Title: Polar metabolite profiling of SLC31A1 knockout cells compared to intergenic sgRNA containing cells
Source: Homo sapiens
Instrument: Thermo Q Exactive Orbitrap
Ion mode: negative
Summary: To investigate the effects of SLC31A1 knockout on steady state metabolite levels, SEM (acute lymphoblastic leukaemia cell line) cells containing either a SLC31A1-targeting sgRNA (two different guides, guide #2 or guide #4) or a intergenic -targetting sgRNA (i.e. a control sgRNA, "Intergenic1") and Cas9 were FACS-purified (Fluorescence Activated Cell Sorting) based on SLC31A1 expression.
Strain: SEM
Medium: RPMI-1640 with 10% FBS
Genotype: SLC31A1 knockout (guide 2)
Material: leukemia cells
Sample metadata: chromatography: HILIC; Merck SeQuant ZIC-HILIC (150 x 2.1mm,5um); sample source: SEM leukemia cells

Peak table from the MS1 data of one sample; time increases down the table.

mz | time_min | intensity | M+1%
169.014 | 2.63 | 2.1e5 | -
129.019 | 2.63 | 1.4e5 | -
168.050 | 2.63 | 1.3e5 | -
148.017 | 2.63 | 1.2e5 | -
549.950 | 2.65 | 4.3e5 | -
151.000 | 2.65 | 3.6e5 | -
84.009 | 2.65 | 1.6e5 | -
221.155 | 2.65 | 1.5e5 | -
98.025 | 2.65 | 1.3e5 | -
152.985 | 2.65 | 1.1e5 | -
83.014 | 2.67 | 3.1e5 | -
179.060 | 2.67 | 1.7e5 | -
121.997 | 2.67 | 1.4e5 | -
135.002 | 2.69 | 6.6e5 | -
179.058 | 2.69 | 5.7e5 | -
149.002 | 2.69 | 3.2e5 | -
447.228 | 2.69 | 1.3e5 | -
126.012 | 2.71 | 1.3e6 | -
122.002 | 2.71 | 1.1e6 | -
165.988 | 2.71 | 2.2e5 | -
109.041 | 2.71 | 1.5e5 | -
166.993 | 2.71 | 1.4e5 | -
162.989 | 2.71 | 1.3e5 | -
389.986 | 2.71 | 1.1e5 | -
131.071 | 2.71 | 9.5e4 | -
469.956 | 2.73 | 5.2e5 | -
257.981 | 2.73 | 2.6e5 | -
281.248 | 2.73 | 2.0e5 | -
96.977 | 2.73 | 1.9e5 | -
165.041 | 2.73 | 1.8e5 | -
335.041 | 2.73 | 1.6e5 | -
241.035 | 2.75 | 1.4e6 | -
130.017 | 2.75 | 4.5e5 | -
305.030 | 2.75 | 3.5e5 | -
135.971 | 2.75 | 3.1e5 | -
149.004 | 2.75 | 1.7e5 | -
137.982 | 2.75 | 1.5e5 | -
119.025 | 2.75 | 1.2e5 | -
125.997 | 2.75 | 1.1e5 | -
166.985 | 2.77 | 1.4e6 | -
128.009 | 2.77 | 6.4e5 | -
714.928 | 2.77 | 4.5e5 | -
174.997 | 2.77 | 4.0e5 | -
180.999 | 2.77 | 3.5e5 | -
123.008 | 2.77 | 3.1e5 | -
179.005 | 2.77 | 2.8e5 | -
194.046 | 2.77 | 2.7e5 | -
169.098 | 2.77 | 2.6e5 | -
94.006 | 2.77 | 2.0e5 | -
275.013 | 2.77 | 1.7e5 | -
75.009 | 2.77 | 1.6e5 | -
294.179 | 2.77 | 1.4e5 | -
153.979 | 2.77 | 1.4e5 | -
168.012 | 2.77 | 1.4e5 | -
217.035 | 2.77 | 1.3e5 | -
150.997 | 2.78 | 4.3e5 | -
222.892 | 2.78 | 2.6e5 | -
126.905 | 2.78 | 2.1e5 | -
446.718 | 2.78 | 1.9e5 | -
362.993 | 2.78 | 1.7e5 | -
146.007 | 2.78 | 1.5e5 | -
148.988 | 2.80 | 8.4e5 | -
133.017 | 2.80 | 5.3e5 | -
470.949 | 2.80 | 2.8e5 | -
122.025 | 2.80 | 2.6e5 | -
115.040 | 2.80 | 2.4e5 | -
550.953 | 2.80 | 1.9e5 | -
143.071 | 2.80 | 1.9e5 | -
306.966 | 2.80 | 1.7e5 | -
148.980 | 2.80 | 1.4e5 | -
122.991 | 2.80 | 1.2e5 | -
225.981 | 2.82 | 3.8e5 | -
743.959 | 2.82 | 1.9e5 | -
180.984 | 2.82 | 1.8e5 | -
85.029 | 2.82 | 1.4e5 | -
322.907 | 2.84 | 1.5e6 | -
211.025 | 2.84 | 1.2e6 | -
133.994 | 2.84 | 7.3e5 | -
435.014 | 2.84 | 5.0e5 | -
148.040 | 2.84 | 2.8e5 | -
139.007 | 2.84 | 2.3e5 | -
742.543 | 2.84 | 1.7e5 | -
167.035 | 2.84 | 1.7e5 | -
212.002 | 2.84 | 1.3e5 | -
121.998 | 2.84 | 1.2e5 | -
179.992 | 2.86 | 1.3e6 | -
80.965 | 2.86 | 4.8e5 | -
484.927 | 2.86 | 4.0e5 | -
101.061 | 2.86 | 3.5e5 | -
102.002 | 2.86 | 1.7e5 | -
447.221 | 2.86 | 1.6e5 | -
325.057 | 2.86 | 1.4e5 | -
449.969 | 2.88 | 1.5e6 | -
148.988 | 2.88 | 8.9e5 | -
434.070 | 2.88 | 3.7e5 | -
149.044 | 2.88 | 3.4e5 | -
524.948 | 2.88 | 2.7e5 | -
223.072 | 2.88 | 2.2e5 | -
111.745 | 2.88 | 1.7e5 | -
200.998 | 2.88 | 1.4e5 | -
